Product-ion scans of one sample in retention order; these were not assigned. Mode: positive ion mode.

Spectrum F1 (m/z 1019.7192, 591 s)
[116.9734,6]
[134.9770,4]
[195.0348,100]
[674.5211,8]
[849.6948,4]
[1019.7222,32]

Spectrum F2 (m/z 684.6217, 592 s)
[299.2545,6]
[369.3496,100]
[370.3502,10]
[371.3553,9]
[429.0756,5]
[667.5935,10]
[684.6235,20]

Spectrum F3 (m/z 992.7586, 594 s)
[623.5183,9]
[647.4966,15]
[647.5199,3]
[671.4686,4]
[671.5099,6]
[797.6456,3]
[798.6056,6]
[798.6608,67]
[975.7432,15]
[992.7625,100]

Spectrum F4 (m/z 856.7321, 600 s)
[337.2708,2]
[535.4728,3]
[559.4656,13]
[561.4843,9]
[597.4838,6]
[599.4993,15]
[601.5139,9]
[838.7981,3]
[839.7051,9]
[856.7338,100]

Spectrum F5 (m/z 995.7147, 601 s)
[195.0361,100]
[648.5035,18]
[649.4960,13]
[649.5225,35]
[650.5157,73]
[673.5085,15]
[696.5067,10]
[801.6765,11]
[875.7478,7]
[978.7703,9]

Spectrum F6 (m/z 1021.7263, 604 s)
[116.9667,4]
[195.0357,81]
[876.7151,4]
[1021.7343,100]

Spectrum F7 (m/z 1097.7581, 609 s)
[116.9671,5]
[195.0364,88]
[561.4841,14]
[599.5006,6]
[902.7294,8]
[903.7258,42]
[1097.7599,100]

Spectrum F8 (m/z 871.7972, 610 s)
[549.4846,41]
[550.4874,68]
[573.4844,54]
[574.4875,100]
[575.4991,54]
[576.5027,97]
[597.4838,35]
[598.4871,80]
[600.5028,58]
[854.7257,99]

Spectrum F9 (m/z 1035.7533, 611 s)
[116.9666,7]
[195.0374,71]
[601.5015,17]
[601.5340,11]
[625.5123,20]
[649.5149,16]
[877.7427,10]
[901.7229,17]
[1018.8312,10]
[1035.7471,100]

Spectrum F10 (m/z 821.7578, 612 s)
[521.4535,32]
[522.4573,56]
[523.4688,49]
[524.4730,84]
[547.4692,47]
[548.4724,100]
[549.4836,23]
[550.4877,46]
[575.4992,37]
[576.5035,92]

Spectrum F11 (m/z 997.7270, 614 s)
[143.1187,10]
[195.0360,100]
[575.4978,10]
[650.5278,17]
[651.5421,20]
[652.5306,15]
[877.7148,21]
[920.6565,8]
[937.7181,36]
[997.7314,63]

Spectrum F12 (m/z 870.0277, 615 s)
[184.0746,33]
[265.2589,20]
[509.4428,9]
[535.4655,46]
[549.4692,42]
[549.4951,33]
[563.4891,100]
[571.4667,29]
[852.7271,47]

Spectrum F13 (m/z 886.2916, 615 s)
[581.8325,65]
[582.8266,4]
[587.5902,4]
[588.5001,6]
[600.5138,5]
[612.8796,4]
[613.8842,34]
[867.8214,14]
[868.7322,6]
[886.2889,100]

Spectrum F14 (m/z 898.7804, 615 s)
[263.2360,7]
[339.2874,4]
[599.4974,84]
[601.5123,100]
[603.5269,13]
[863.7421,8]
[881.7526,69]
[895.8929,4]
[898.7759,86]

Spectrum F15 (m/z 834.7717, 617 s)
[535.4697,62]
[537.4859,96]
[547.4695,13]
[549.4844,25]
[561.4853,95]
[563.5010,47]
[575.5013,100]
[577.5180,10]
[589.5148,23]
[603.5333,5]

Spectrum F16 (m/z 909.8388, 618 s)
[264.2672,15]
[587.4918,10]
[604.5943,17]
[605.5994,53]
[610.5043,9]
[624.4992,9]
[650.5046,9]
[891.8265,100]
[892.7445,17]
[909.8268,41]

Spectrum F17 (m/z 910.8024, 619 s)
[563.4996,10]
[589.5178,100]
[601.5182,9]
[611.5042,18]
[612.6015,10]
[613.5170,26]
[623.5014,21]
[625.5187,12]
[892.8423,57]
[893.7539,36]

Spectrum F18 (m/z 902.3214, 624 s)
[578.5184,13]
[579.5235,18]
[597.8611,52]
[601.5132,44]
[602.5180,87]
[603.5253,31]
[604.5349,47]
[613.8879,29]
[884.7632,18]
[902.3154,100]

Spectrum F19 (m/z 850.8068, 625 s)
[550.4889,50]
[551.4935,61]
[552.5042,40]
[553.5074,40]
[575.5001,21]
[576.5036,83]
[577.5079,100]
[578.5189,22]
[579.5221,25]
[605.5385,19]

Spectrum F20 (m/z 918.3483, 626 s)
[612.8832,25]
[613.8868,100]
[614.8954,24]
[918.3440,70]

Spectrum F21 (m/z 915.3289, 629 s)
[609.8633,6]
[610.8705,57]
[611.8771,60]
[612.8829,37]
[613.8881,14]
[915.3273,100]

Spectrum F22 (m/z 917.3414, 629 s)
[611.8765,15]
[612.8815,100]
[613.8888,74]
[614.8925,8]
[917.3383,92]

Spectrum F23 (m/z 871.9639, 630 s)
[369.3525,38]
[549.4985,6]
[572.5751,100]
[574.4869,18]
[574.5889,42]
[600.5029,10]
[600.6052,17]
[601.5176,6]
[854.7345,5]
[854.8197,25]

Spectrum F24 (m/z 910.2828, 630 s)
[605.8351,13]
[606.8481,20]
[607.8526,19]
[608.8577,14]
[609.8625,10]
[610.8672,11]
[611.8765,6]
[612.8828,5]
[879.7292,16]
[910.2957,100]

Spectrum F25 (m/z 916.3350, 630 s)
[610.8723,6]
[611.8772,71]
[612.8839,63]
[613.8892,24]
[916.3342,100]

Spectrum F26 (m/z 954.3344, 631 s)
[59.0628,6]
[604.5280,11]
[605.5377,8]
[606.5385,8]
[631.5547,5]
[632.5666,7]
[653.5358,5]
[760.5832,7]
[918.8324,6]
[954.3399,100]

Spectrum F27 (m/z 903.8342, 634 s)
[579.5231,10]
[601.5112,21]
[602.5174,63]
[603.5241,97]
[604.5300,100]
[605.5388,64]
[606.5405,58]
[629.5410,9]
[630.5433,9]
[886.7766,43]

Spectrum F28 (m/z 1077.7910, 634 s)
[195.0355,87]
[883.7534,4]
[1077.7953,100]

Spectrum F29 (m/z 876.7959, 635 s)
[265.2513,6]
[577.5133,100]
[603.5284,83]
[859.7698,13]
[873.9776,5]
[876.7927,57]

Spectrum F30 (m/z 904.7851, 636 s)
[603.5313,27]
[604.5351,93]
[605.5385,100]
[887.7922,6]

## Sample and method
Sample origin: Homo sapiens
Material: serum
Treatment: aromatase inhibitor therapy
Method: positive mode
Clinical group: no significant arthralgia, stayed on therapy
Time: 3 months
Project: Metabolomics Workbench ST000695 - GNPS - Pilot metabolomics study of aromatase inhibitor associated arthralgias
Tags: Metabolomics Workbench, ST000695, MS analysis
